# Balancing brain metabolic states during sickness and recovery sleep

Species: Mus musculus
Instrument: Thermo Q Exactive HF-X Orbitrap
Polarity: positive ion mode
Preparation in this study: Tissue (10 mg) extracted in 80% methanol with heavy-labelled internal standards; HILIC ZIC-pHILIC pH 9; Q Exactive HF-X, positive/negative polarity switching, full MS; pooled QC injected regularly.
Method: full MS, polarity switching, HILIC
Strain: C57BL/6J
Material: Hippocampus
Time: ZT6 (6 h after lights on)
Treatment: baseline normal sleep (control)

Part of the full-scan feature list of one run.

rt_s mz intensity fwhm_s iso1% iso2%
216 125.0821 4.8e5 4 - -
216 109.0760 4.6e5 4 - -
216 128.1182 3.8e5 6 - -
216 176.0924 3.1e5 7 - -
217 120.0655 2.5e5 27 - -
218 162.0760 9.9e5 22 - -
218 396.0813 3.4e5 13 - -
218 180.0324 3.0e5 11 - -
219 124.0967 1.8e6 45 - -
219 379.0547 2.6e5 16 - -
221 253.1279 2.9e5 15 - -
224 98.0713 5.5e6 5 - -
224 112.0869 2.8e6 5 - -
224 140.0818 2.8e6 5 - -
224 110.0713 2.7e6 5 - -
224 122.0713 2.5e6 5 - -
224 137.0822 2.2e6 6 - -
224 97.0760 2.0e6 5 - -
224 113.0709 1.9e6 5 - -
224 136.0869 1.5e6 6 - -
224 163.0979 1.1e6 9 - -
224 99.0553 1.1e6 5 - -
224 152.0818 1.1e6 5 - -
224 84.0556 1.0e6 5 - -
224 95.0604 1.0e6 5 - -
224 138.0662 9.4e5 5 - -
224 165.0771 9.3e5 12 - -
224 123.0665 9.2e5 6 - -
224 125.0822 8.9e5 5 - -
224 154.0974 8.6e5 10 - -
224 167.0927 6.8e5 6 - -
224 126.0662 6.6e5 5 - -
224 176.0927 6.6e5 5 - -
224 109.0760 6.4e5 5 - -
224 202.1082 6.1e5 6 - -
224 128.0818 5.3e5 11 - -
224 127.0866 5.2e5 5 - -
224 115.0866 5.2e5 7 - -
224 206.1031 4.3e5 5 - -
224 150.0661 4.0e5 5 - -
224 117.0658 4.0e5 5 - -
224 218.1030 3.8e5 7 - -
224 204.1238 3.7e5 5 - -
224 146.0812 3.2e5 5 - -
224 209.1033 3.1e5 5 - -
224 232.1187 3.1e5 5 - -
224 100.0505 2.9e5 3 - -
224 215.1034 2.9e5 5 - -
224 151.0615 2.6e5 11 - -
225 132.0655 9.6e5 14 - -
225 114.0550 6.1e5 21 - -
226 124.0967 2.4e6 21 - -
228 141.0658 1.7e6 7 - -
229 212.0990 8.3e5 9 - -
229 212.1023 3.5e5 15 - -
230 328.2558 2.5e5 100 - -
231 159.0764 2.9e5 14 - -
231 241.0581 2.9e5 12 - -
233 232.1542 3.3e6 17 11 -
235 141.0658 3.5e6 7 - -
235 111.0804 3.1e5 30 - -
236 276.1954 4.5e5 115 - -
236 419.1306 3.0e5 14 - -
237 139.0501 1.9e6 14 6 -
237 268.0910 5.8e5 18 - -
238 85.0760 4.1e6 6 - -
238 141.0658 3.9e6 7 7 3
238 125.0709 3.7e6 7 - -
238 269.1012 3.3e6 6 - -
238 268.0947 1.6e6 7 - -
238 103.0866 1.1e6 8 - -
238 112.0868 1.0e6 5 - -
238 110.0712 8.0e5 5 - -
238 97.0760 5.6e5 5 - -
238 122.0712 4.4e5 6 - -
238 76.0392 3.5e5 6 - -
238 128.1182 3.2e5 7 - -
238 268.0862 2.8e5 21 - -
239 135.1015 3.3e6 16 - -
239 152.1280 1.8e6 223 - -
239 212.0894 4.7e5 53 - -
239 663.4527 3.7e5 115 - -
239 268.1282 3.4e5 18 - -
240 268.0670 1.5e6 11 12 -
240 339.3445 3.2e5 114 - -
242 114.0662 3.2e6 9 - -
242 146.9803 5.0e5 113 - -
242 136.0585 4.4e5 6 - -
242 272.0963 2.5e5 11 - -
243 194.0845 4.7e6 25 - -
243 269.1013 4.7e6 12 7 5
243 479.1912 4.1e6 17 15 5
243 67.0247 2.9e6 9 - -
243 390.0876 1.1e6 20 - -
243 372.0772 9.1e5 20 - -
243 136.0656 4.3e5 7 - -
243 136.0495 3.6e5 11 - -
243 461.1806 3.5e5 15 - -
243 136.0753 3.4e5 19 - -
243 67.2755 3.2e5 17 - -
